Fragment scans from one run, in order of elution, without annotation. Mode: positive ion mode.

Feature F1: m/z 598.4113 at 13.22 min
332.189 (rel. 100)
393.224 (rel. 12)
411.237 (rel. 17)
461.245 (rel. 13)
479.264 (rel. 12)
513.234 (rel. 27)
516.471 (rel. 42)
579.506 (rel. 17)
580.506 (rel. 90)
581.440 (rel. 66)

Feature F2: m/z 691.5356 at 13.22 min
217.111 (rel. 8)
330.230 (rel. 6)
385.389 (rel. 5)
475.394 (rel. 10)
574.478 (rel. 15)
578.518 (rel. 9)
592.450 (rel. 100)
663.545 (rel. 4)
672.609 (rel. 5)
673.532 (rel. 19)

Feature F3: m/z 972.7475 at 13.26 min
936.798 (rel. 17)
953.998 (rel. 23)
954.805 (rel. 100)
955.788 (rel. 20)

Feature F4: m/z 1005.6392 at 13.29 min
424.232 (rel. 5)
555.346 (rel. 31)
614.447 (rel. 8)
632.415 (rel. 6)
761.485 (rel. 10)
779.453 (rel. 16)
874.561 (rel. 10)
892.555 (rel. 100)
977.716 (rel. 13)
987.765 (rel. 20)

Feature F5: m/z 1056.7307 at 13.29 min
592.475 (rel. 6)
643.380 (rel. 43)
647.454 (rel. 7)
661.417 (rel. 100)
675.471 (rel. 5)
679.440 (rel. 5)
891.758 (rel. 5)
1020.784 (rel. 5)
1038.699 (rel. 66)
1039.807 (rel. 7)

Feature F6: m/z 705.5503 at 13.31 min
245.146 (rel. 14)
358.261 (rel. 9)
461.413 (rel. 9)
574.461 (rel. 15)
592.439 (rel. 100)
677.495 (rel. 4)
686.771 (rel. 6)
687.625 (rel. 22)

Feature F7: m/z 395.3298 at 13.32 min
133.101 (rel. 3)
145.101 (rel. 5)
147.117 (rel. 4)
159.116 (rel. 7)
269.189 (rel. 3)
269.226 (rel. 3)
293.226 (rel. 5)
311.236 (rel. 10)
377.319 (rel. 16)
395.333 (rel. 100)

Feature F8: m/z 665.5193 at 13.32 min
217.098 (rel. 15)
330.254 (rel. 12)
384.381 (rel. 10)
401.359 (rel. 17)
449.399 (rel. 15)
534.463 (rel. 15)
552.448 (rel. 100)
566.514 (rel. 31)
580.499 (rel. 14)
647.572 (rel. 64)

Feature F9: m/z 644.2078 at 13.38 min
355.099 (rel. 15)
357.035 (rel. 26)
371.080 (rel. 20)
372.068 (rel. 13)
373.077 (rel. 36)
447.061 (rel. 21)
595.052 (rel. 100)
609.319 (rel. 13)
625.477 (rel. 21)
626.468 (rel. 31)

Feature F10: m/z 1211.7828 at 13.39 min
536.461 (rel. 14)
676.416 (rel. 10)
713.396 (rel. 23)
822.448 (rel. 3)
823.574 (rel. 21)
826.568 (rel. 38)
936.677 (rel. 73)
1083.656 (rel. 100)
1193.909 (rel. 27)

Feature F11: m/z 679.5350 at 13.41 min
227.178 (rel. 3)
231.150 (rel. 11)
344.270 (rel. 9)
449.414 (rel. 8)
562.489 (rel. 14)
566.538 (rel. 4)
579.828 (rel. 9)
580.523 (rel. 100)
651.554 (rel. 5)
661.611 (rel. 7)

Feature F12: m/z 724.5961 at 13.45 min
231.138 (rel. 4)
676.698 (rel. 8)
677.684 (rel. 6)
679.534 (rel. 100)
680.229 (rel. 3)
705.732 (rel. 7)
706.642 (rel. 20)

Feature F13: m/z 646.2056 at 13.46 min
357.109 (rel. 28)
373.069 (rel. 28)
374.098 (rel. 22)
375.042 (rel. 18)
449.146 (rel. 23)
596.302 (rel. 23)
597.123 (rel. 100)
611.175 (rel. 21)
627.554 (rel. 31)
628.533 (rel. 67)

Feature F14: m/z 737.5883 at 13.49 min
669.525 (rel. 5)
677.558 (rel. 4)
679.562 (rel. 16)
691.578 (rel. 4)
692.591 (rel. 4)
701.577 (rel. 13)
718.615 (rel. 29)
719.579 (rel. 100)
720.553 (rel. 7)

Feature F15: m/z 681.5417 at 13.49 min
364.357 (rel. 8)
381.383 (rel. 28)
403.149 (rel. 78)
421.378 (rel. 26)
422.381 (rel. 62)
423.384 (rel. 61)
449.373 (rel. 26)
450.376 (rel. 78)
451.379 (rel. 100)
645.628 (rel. 86)

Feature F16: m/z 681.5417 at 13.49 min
403.164 (rel. 12)
563.529 (rel. 14)
564.484 (rel. 19)
567.515 (rel. 13)
568.476 (rel. 36)
581.607 (rel. 46)
582.516 (rel. 100)
645.675 (rel. 12)
663.599 (rel. 62)
681.535 (rel. 25)

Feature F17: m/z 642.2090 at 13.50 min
223.063 (rel. 12)
237.079 (rel. 48)
266.999 (rel. 17)
281.050 (rel. 24)
285.009 (rel. 10)
299.062 (rel. 6)
341.017 (rel. 20)
355.069 (rel. 100)
359.026 (rel. 12)
429.088 (rel. 6)

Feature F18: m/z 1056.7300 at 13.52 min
592.452 (rel. 4)
625.364 (rel. 3)
643.421 (rel. 37)
661.423 (rel. 100)
891.736 (rel. 5)
1038.777 (rel. 28)

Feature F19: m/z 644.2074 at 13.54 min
357.088 (rel. 31)
371.076 (rel. 17)
372.110 (rel. 15)
373.126 (rel. 32)
447.179 (rel. 18)
593.954 (rel. 11)
595.144 (rel. 100)
609.309 (rel. 18)
625.554 (rel. 14)
626.479 (rel. 46)

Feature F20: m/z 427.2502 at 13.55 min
179.001 (rel. 20)
194.996 (rel. 16)
210.991 (rel. 5)
247.063 (rel. 25)
261.079 (rel. 10)
263.058 (rel. 13)
265.074 (rel. 8)
279.089 (rel. 6)
329.141 (rel. 5)
427.250 (rel. 100)

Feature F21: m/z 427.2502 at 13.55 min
178.955 (rel. 55)
194.936 (rel. 15)
246.987 (rel. 84)
261.000 (rel. 86)
263.033 (rel. 17)
277.023 (rel. 10)
279.030 (rel. 14)
329.082 (rel. 100)
347.069 (rel. 11)
409.326 (rel. 29)

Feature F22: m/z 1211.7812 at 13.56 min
536.281 (rel. 15)
676.507 (rel. 17)
713.520 (rel. 21)
823.530 (rel. 29)
826.528 (rel. 33)
936.613 (rel. 100)
1083.194 (rel. 25)
1083.842 (rel. 87)
1175.824 (rel. 17)
1193.886 (rel. 82)

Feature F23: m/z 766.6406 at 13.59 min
679.571 (rel. 79)
698.462 (rel. 4)
708.618 (rel. 17)
710.600 (rel. 4)
730.630 (rel. 10)
731.627 (rel. 8)
747.644 (rel. 15)
748.670 (rel. 100)
749.596 (rel. 39)
766.639 (rel. 45)

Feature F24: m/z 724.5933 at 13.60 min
132.102 (rel. 11)
185.165 (rel. 22)
213.159 (rel. 17)
227.175 (rel. 12)
231.170 (rel. 100)
421.378 (rel. 43)
449.373 (rel. 93)
466.399 (rel. 14)
467.384 (rel. 14)
578.532 (rel. 10)

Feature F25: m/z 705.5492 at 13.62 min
231.179 (rel. 7)
245.137 (rel. 16)
358.241 (rel. 13)
461.391 (rel. 11)
574.531 (rel. 18)
588.469 (rel. 10)
592.461 (rel. 100)
606.503 (rel. 68)
686.775 (rel. 10)
687.586 (rel. 36)

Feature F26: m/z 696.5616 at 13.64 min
419.134 (rel. 6)
660.564 (rel. 10)
678.628 (rel. 100)
679.553 (rel. 15)

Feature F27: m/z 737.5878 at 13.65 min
669.267 (rel. 7)
679.638 (rel. 20)
691.598 (rel. 4)
692.621 (rel. 4)
701.585 (rel. 17)
705.572 (rel. 4)
709.594 (rel. 3)
718.727 (rel. 29)
719.594 (rel. 100)
720.525 (rel. 11)

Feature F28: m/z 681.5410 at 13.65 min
364.356 (rel. 14)
381.383 (rel. 52)
403.148 (rel. 13)
421.378 (rel. 35)
422.381 (rel. 91)
423.384 (rel. 100)
449.373 (rel. 24)
450.375 (rel. 67)
451.379 (rel. 82)
645.627 (rel. 60)

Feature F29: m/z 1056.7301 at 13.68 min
625.361 (rel. 3)
629.354 (rel. 12)
643.359 (rel. 37)
647.426 (rel. 27)
661.433 (rel. 100)
891.682 (rel. 5)
1038.743 (rel. 47)
1039.673 (rel. 4)

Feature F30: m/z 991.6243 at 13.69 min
424.252 (rel. 16)
513.361 (rel. 83)
642.524 (rel. 28)
660.481 (rel. 18)
789.559 (rel. 35)
807.621 (rel. 23)
902.610 (rel. 27)
920.652 (rel. 100)
963.734 (rel. 48)
973.683 (rel. 43)

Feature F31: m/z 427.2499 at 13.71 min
179.001 (rel. 20)
194.996 (rel. 15)
210.990 (rel. 4)
247.063 (rel. 25)
261.079 (rel. 10)
263.058 (rel. 13)
265.074 (rel. 8)
279.089 (rel. 5)
329.141 (rel. 5)
427.250 (rel. 100)

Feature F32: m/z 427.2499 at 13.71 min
178.956 (rel. 48)
194.949 (rel. 12)
247.028 (rel. 68)
261.017 (rel. 88)
263.050 (rel. 16)
277.095 (rel. 10)
279.104 (rel. 10)
329.086 (rel. 100)
343.196 (rel. 11)
409.332 (rel. 36)

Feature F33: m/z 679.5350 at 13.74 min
231.105 (rel. 17)
344.234 (rel. 13)
449.324 (rel. 10)
548.421 (rel. 14)
562.494 (rel. 6)
566.407 (rel. 100)
579.870 (rel. 4)
580.515 (rel. 42)
651.533 (rel. 5)
661.564 (rel. 10)

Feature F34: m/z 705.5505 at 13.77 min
231.136 (rel. 14)
344.266 (rel. 10)
475.371 (rel. 12)
574.500 (rel. 14)
588.453 (rel. 6)
592.470 (rel. 100)
606.463 (rel. 48)
677.623 (rel. 4)
687.606 (rel. 11)

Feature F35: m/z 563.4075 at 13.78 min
341.192 (rel. 8)
371.217 (rel. 8)
427.276 (rel. 13)
439.304 (rel. 14)
495.309 (rel. 100)
544.635 (rel. 6)
545.435 (rel. 21)

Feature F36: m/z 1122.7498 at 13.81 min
830.713 (rel. 16)
884.591 (rel. 41)
943.730 (rel. 21)
1086.820 (rel. 12)
1104.805 (rel. 100)

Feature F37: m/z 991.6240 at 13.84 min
424.226 (rel. 15)
513.321 (rel. 86)
642.485 (rel. 30)
660.438 (rel. 18)
789.544 (rel. 32)
807.513 (rel. 25)
902.591 (rel. 27)
920.603 (rel. 100)
963.700 (rel. 45)
973.656 (rel. 49)

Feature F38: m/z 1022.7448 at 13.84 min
201.123 (rel. 31)
296.195 (rel. 42)
368.353 (rel. 36)
396.345 (rel. 31)
397.244 (rel. 32)
465.368 (rel. 95)
550.458 (rel. 66)
578.451 (rel. 34)
591.383 (rel. 46)
609.396 (rel. 100)

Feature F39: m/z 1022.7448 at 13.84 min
558.374 (rel. 6)
609.419 (rel. 31)
627.409 (rel. 100)
645.442 (rel. 3)
891.612 (rel. 6)
1004.762 (rel. 29)

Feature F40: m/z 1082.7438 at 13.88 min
592.426 (rel. 4)
625.616 (rel. 3)
628.550 (rel. 4)
629.470 (rel. 3)
643.429 (rel. 42)
661.428 (rel. 100)
917.858 (rel. 4)
1023.796 (rel. 4)
1024.893 (rel. 26)
1064.858 (rel. 33)

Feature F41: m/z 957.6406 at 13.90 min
390.248 (rel. 10)
479.346 (rel. 85)
642.490 (rel. 19)
660.467 (rel. 16)
755.616 (rel. 25)
773.552 (rel. 27)
868.713 (rel. 19)
886.629 (rel. 100)
929.734 (rel. 40)
939.736 (rel. 39)

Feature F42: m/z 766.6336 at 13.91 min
380.341 (rel. 20)
381.344 (rel. 7)
706.369 (rel. 5)
708.599 (rel. 13)
730.658 (rel. 11)
731.669 (rel. 6)
734.631 (rel. 4)
747.688 (rel. 19)
748.605 (rel. 100)
749.627 (rel. 30)

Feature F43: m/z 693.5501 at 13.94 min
245.171 (rel. 13)
358.298 (rel. 8)
449.421 (rel. 8)
562.497 (rel. 14)
580.464 (rel. 100)
665.539 (rel. 4)
675.568 (rel. 6)

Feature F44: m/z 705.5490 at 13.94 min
231.127 (rel. 12)
344.224 (rel. 9)
475.398 (rel. 12)
574.440 (rel. 17)
588.481 (rel. 5)
592.458 (rel. 100)
606.491 (rel. 32)
677.610 (rel. 4)
686.762 (rel. 7)
687.601 (rel. 27)

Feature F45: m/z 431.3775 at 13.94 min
175.097 (rel. 3)
273.142 (rel. 4)
385.414 (rel. 5)
393.317 (rel. 3)
394.370 (rel. 4)
395.341 (rel. 43)
411.432 (rel. 3)
412.412 (rel. 9)
413.317 (rel. 100)

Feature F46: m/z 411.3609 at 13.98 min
271.117 (rel. 7)
327.245 (rel. 5)
341.306 (rel. 5)
351.201 (rel. 16)
352.316 (rel. 10)
355.065 (rel. 6)
383.257 (rel. 5)
392.686 (rel. 7)
393.337 (rel. 100)
394.411 (rel. 6)

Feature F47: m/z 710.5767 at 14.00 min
516.502 (rel. 8)
530.467 (rel. 8)
548.549 (rel. 3)
674.563 (rel. 11)
675.589 (rel. 4)
692.592 (rel. 100)
693.630 (rel. 16)
710.584 (rel. 19)

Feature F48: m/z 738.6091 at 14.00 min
132.102 (rel. 15)
199.180 (rel. 31)
200.164 (rel. 13)
227.175 (rel. 22)
245.186 (rel. 96)
421.378 (rel. 52)
449.373 (rel. 100)
466.399 (rel. 15)
467.384 (rel. 16)
534.462 (rel. 17)

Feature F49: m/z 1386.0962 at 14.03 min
449.518 (rel. 6)
580.697 (rel. 11)
665.618 (rel. 5)
693.590 (rel. 100)
694.475 (rel. 3)
1349.978 (rel. 6)
1353.986 (rel. 3)
1368.068 (rel. 21)
1369.011 (rel. 11)

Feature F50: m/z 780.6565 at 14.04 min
245.147 (rel. 4)
409.403 (rel. 10)
410.346 (rel. 4)
521.524 (rel. 5)
692.435 (rel. 4)
693.579 (rel. 78)
722.712 (rel. 5)
744.631 (rel. 9)
762.684 (rel. 100)
763.731 (rel. 5)

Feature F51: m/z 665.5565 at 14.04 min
154.159 (rel. 16)
200.164 (rel. 51)
267.243 (rel. 8)
313.248 (rel. 10)
353.315 (rel. 4)
384.325 (rel. 18)
421.378 (rel. 100)
449.374 (rel. 8)
466.399 (rel. 15)
534.462 (rel. 4)

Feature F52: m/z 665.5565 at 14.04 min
200.129 (rel. 11)
401.359 (rel. 18)
466.438 (rel. 100)
534.496 (rel. 42)
552.461 (rel. 9)
580.550 (rel. 10)
609.345 (rel. 13)
647.564 (rel. 60)
648.513 (rel. 9)
665.563 (rel. 26)

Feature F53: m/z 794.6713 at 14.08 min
693.724 (rel. 13)
734.612 (rel. 5)
736.595 (rel. 4)
748.689 (rel. 16)
758.701 (rel. 10)
759.712 (rel. 3)
762.626 (rel. 4)
776.672 (rel. 100)
777.518 (rel. 11)

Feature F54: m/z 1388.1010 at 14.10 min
580.417 (rel. 16)
581.670 (rel. 35)
693.584 (rel. 70)
694.578 (rel. 100)
695.538 (rel. 49)
1319.663 (rel. 13)
1353.057 (rel. 14)
1356.020 (rel. 17)
1370.042 (rel. 67)
1370.896 (rel. 34)

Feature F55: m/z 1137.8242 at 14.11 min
717.440 (rel. 25)
718.402 (rel. 23)
859.669 (rel. 5)
899.092 (rel. 9)
899.819 (rel. 11)
993.173 (rel. 5)
1079.651 (rel. 5)
1101.793 (rel. 13)
1119.753 (rel. 100)
1120.700 (rel. 6)

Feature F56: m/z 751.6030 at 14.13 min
245.195 (rel. 5)
663.022 (rel. 4)
692.692 (rel. 7)
693.581 (rel. 86)
705.683 (rel. 5)
706.651 (rel. 7)
715.575 (rel. 9)
733.524 (rel. 100)
734.400 (rel. 9)

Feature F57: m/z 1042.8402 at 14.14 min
612.449 (rel. 5)
620.580 (rel. 5)
877.649 (rel. 5)
906.701 (rel. 6)
929.625 (rel. 5)
970.854 (rel. 6)
1006.824 (rel. 11)
1010.634 (rel. 11)
1024.749 (rel. 100)
1025.712 (rel. 20)

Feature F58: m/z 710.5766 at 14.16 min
516.536 (rel. 7)
665.682 (rel. 3)
674.752 (rel. 8)
691.712 (rel. 4)
692.677 (rel. 100)
693.659 (rel. 16)
710.587 (rel. 15)

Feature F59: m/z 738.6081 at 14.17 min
132.102 (rel. 12)
199.180 (rel. 28)
200.164 (rel. 10)
227.175 (rel. 23)
245.185 (rel. 100)
421.378 (rel. 41)
449.373 (rel. 82)
466.399 (rel. 13)
467.383 (rel. 14)
534.460 (rel. 7)

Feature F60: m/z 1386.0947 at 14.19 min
449.365 (rel. 4)
562.493 (rel. 5)
580.492 (rel. 24)
648.577 (rel. 4)
693.622 (rel. 100)
1293.966 (rel. 5)
1329.406 (rel. 4)
1349.674 (rel. 11)
1368.003 (rel. 34)
1369.050 (rel. 12)

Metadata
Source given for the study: soil microbial community
MS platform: LTQ Orbitrap Velos Pro
Study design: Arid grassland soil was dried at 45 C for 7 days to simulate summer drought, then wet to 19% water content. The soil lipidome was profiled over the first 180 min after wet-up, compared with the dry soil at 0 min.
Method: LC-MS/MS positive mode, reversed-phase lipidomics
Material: arid grassland soil
Treatment: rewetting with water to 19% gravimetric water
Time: 90 min after wet-up
Data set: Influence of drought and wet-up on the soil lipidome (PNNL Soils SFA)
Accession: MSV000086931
